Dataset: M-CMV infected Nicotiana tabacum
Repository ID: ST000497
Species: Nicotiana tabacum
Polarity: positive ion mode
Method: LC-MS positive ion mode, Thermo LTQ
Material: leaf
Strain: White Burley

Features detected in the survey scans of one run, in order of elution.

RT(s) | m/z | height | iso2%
330 | 634.7 | 3.0e4 | -
330 | 958.6 | 2.7e4 | -
330 | 315.6 | 2.5e4 | -
330 | 314.4 | 2.5e4 | -
330 | 754.7 | 1.9e4 | -
330 | 742.6 | 1.8e4 | -
330 | 641.8 | 1.6e4 | -
330 | 390.7 | 1.3e4 | -
330 | 812.5 | 1.2e4 | -
330 | 367.4 | 1.2e4 | -
330 | 352.3 | 1.1e4 | -
330 | 643.1 | 1.1e4 | -
330 | 762.6 | 1.0e4 | -
330 | 387.5 | 8.9e3 | -
330 | 747.7 | 4.5e4 | -
330 | 845.8 | 3.1e4 | -
330 | 777.7 | 2.9e4 | -
330 | 618.7 | 2.0e4 | -
330 | 619.6 | 2.0e4 | -
330 | 774.9 | 1.5e4 | -
330 | 422.0 | 1.4e4 | -
330 | 858.7 | 1.2e4 | -
330 | 882.9 | 1.2e4 | -
330 | 363.2 | 1.1e4 | -
330 | 980.0 | 9.0e3 | -
331 | 615.7 | 4.9e4 | -
331 | 542.5 | 4.4e4 | -
331 | 905.9 | 3.9e4 | -
331 | 779.7 | 3.9e4 | -
331 | 867.4 | 3.9e4 | -
331 | 317.3 | 3.7e4 | -
331 | 616.7 | 3.6e4 | -
331 | 612.5 | 3.2e4 | -
331 | 652.5 | 2.6e4 | -
331 | 864.9 | 2.4e4 | -
331 | 295.3 | 2.0e4 | -
331 | 833.7 | 1.9e4 | -
331 | 327.4 | 1.7e4 | -
331 | 916.1 | 1.7e4 | -
331 | 788.0 | 1.6e4 | -
